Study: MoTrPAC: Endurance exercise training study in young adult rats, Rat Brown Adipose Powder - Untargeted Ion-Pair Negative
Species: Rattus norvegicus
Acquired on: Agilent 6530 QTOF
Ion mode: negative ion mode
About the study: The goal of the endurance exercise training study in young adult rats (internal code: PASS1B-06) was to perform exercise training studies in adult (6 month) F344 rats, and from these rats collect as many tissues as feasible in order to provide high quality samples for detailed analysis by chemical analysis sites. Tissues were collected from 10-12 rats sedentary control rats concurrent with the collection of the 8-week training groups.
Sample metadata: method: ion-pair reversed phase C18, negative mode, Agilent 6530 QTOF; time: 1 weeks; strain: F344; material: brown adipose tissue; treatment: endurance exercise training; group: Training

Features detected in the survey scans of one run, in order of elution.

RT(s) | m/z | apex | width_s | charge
463 | 318.977 | 2.9e3 | 15 | -
463 | 629.055 | 2.8e3 | 5 | -
463 | 651.037 | 2.8e3 | 5 | -
463 | 472.147 | 2.7e3 | 11 | -
463 | 538.996 | 2.6e3 | 13 | -
463 | 494.200 | 2.5e3 | 7 | -
463 | 464.990 | 2.3e3 | 14 | -
463 | 382.990 | 2.3e3 | 14 | -
463 | 467.014 | 2.3e3 | 8 | -
463 | 277.181 | 2.1e3 | 32 | -
463 | 522.231 | 2.0e3 | 6 | -
463 | 673.018 | 2.0e3 | 5 | -
463 | 680.963 | 2.0e3 | 23 | -
463 | 571.024 | 2.0e3 | 7 | -
463 | 682.138 | 2.0e3 | 4 | -
463 | 520.985 | 2.0e3 | 15 | -
463 | 425.035 | 2.0e3 | 17 | -
464 | 372.171 | 5.7e3 | 15 | -
464 | 416.982 | 4.3e3 | 16 | -
464 | 469.030 | 3.8e3 | 14 | -
464 | 119.948 | 3.2e3 | 10 | -
464 | 565.001 | 3.2e3 | 7 | -
464 | 429.014 | 2.6e3 | 19 | -
464 | 382.013 | 2.4e3 | 16 | -
464 | 185.044 | 2.2e3 | 12 | -
465 | 390.144 | 3.8e3 | 17 | -
465 | 131.945 | 3.1e3 | 17 | -
465 | 418.095 | 3.1e3 | 6 | -
465 | 438.985 | 2.4e3 | 28 | -
465 | 465.987 | 2.0e3 | 16 | -
466 | 215.922 | 2.9e3 | 13 | -
466 | 507.978 | 2.7e3 | 17 | -
466 | 343.969 | 2.3e3 | 15 | -
467 | 219.978 | 5.7e3 | 20 | -
467 | 343.998 | 2.9e3 | 5 | -
467 | 301.981 | 2.7e3 | 16 | -
467 | 237.953 | 2.6e3 | 13 | -
467 | 383.984 | 2.6e3 | 19 | -
468 | 276.942 | 4.6e3 | 20 | -
468 | 124.984 | 2.0e3 | 15 | -
469 | 200.955 | 3.9e3 | 7 | -
469 | 326.193 | 2.2e3 | 14 | -
469 | 326.981 | 2.0e3 | 7 | -
470 | 96.970 | 8.6e3 | 10 | -
470 | 253.969 | 6.4e3 | 7 | -
470 | 360.972 | 5.4e3 | 5 | -
470 | 168.991 | 5.1e3 | 8 | -
470 | 445.947 | 2.3e3 | 4 | -
471 | 338.989 | 3.2e3 | 6 | -
471 | 250.993 | 2.3e3 | 8 | -
471 | 279.916 | 2.2e3 | 10 | -
471 | 237.950 | 2.2e3 | 14 | -
472 | 161.914 | 3.2e3 | 12 | -
472 | 268.916 | 2.4e3 | 7 | -
473 | 511.036 | 3.4e3 | 6 | -
473 | 599.987 | 2.3e3 | 6 | -
474 | 420.999 | 9.8e3 | 6 | 1
474 | 515.009 | 9.4e3 | 6 | 1
474 | 839.042 | 5.1e3 | 4 | 1
474 | 438.970 | 3.1e3 | 7 | -
474 | 583.058 | 2.5e3 | 7 | -
474 | 861.026 | 2.5e3 | 5 | -
474 | 685.011 | 2.5e3 | 7 | -
474 | 1163.078 | 2.4e3 | 4 | -
474 | 481.017 | 2.3e3 | 7 | -
474 | 1185.058 | 2.1e3 | 4 | -
475 | 993.082 | 9.6e3 | 5 | 1
475 | 405.031 | 9.0e3 | 6 | 1
475 | 422.955 | 8.9e3 | 8 | -
475 | 427.013 | 5.8e3 | 8 | -
475 | 754.024 | 5.8e3 | 6 | 1
475 | 492.983 | 5.5e3 | 8 | 1
475 | 423.971 | 5.5e3 | 6 | -
475 | 429.988 | 4.9e3 | 8 | -
475 | 1015.064 | 4.6e3 | 5 | 1
475 | 503.000 | 3.5e3 | 8 | -
475 | 748.007 | 3.0e3 | 6 | -
475 | 441.946 | 2.6e3 | 9 | -
475 | 524.982 | 2.4e3 | 6 | -
475 | 280.022 | 2.4e3 | 6 | -
475 | 767.021 | 2.4e3 | 6 | -
475 | 508.952 | 2.0e3 | 8 | -
475 | 789.002 | 1.9e3 | 4 | -
476 | 386.024 | 5.2e3 | 8 | -
476 | 486.967 | 3.7e3 | 6 | -
476 | 442.986 | 2.8e3 | 8 | -
476 | 302.002 | 2.5e3 | 5 | -
476 | 505.975 | 2.4e3 | 8 | -
476 | 577.961 | 2.4e3 | 8 | -
481 | 686.040 | 6.4e3 | 5 | 1
481 | 1019.052 | 2.6e3 | 5 | -
481 | 376.092 | 2.1e3 | 5 | -
482 | 368.996 | 8.0e3 | 5 | -
482 | 817.000 | 5.5e3 | 5 | -
482 | 801.990 | 5.0e3 | 5 | -
482 | 1096.048 | 4.7e3 | 5 | -
482 | 447.954 | 3.9e3 | 5 | -
482 | 1087.022 | 3.7e3 | 5 | -
482 | 1045.065 | 2.8e3 | 5 | -
482 | 453.968 | 2.7e3 | 5 | -
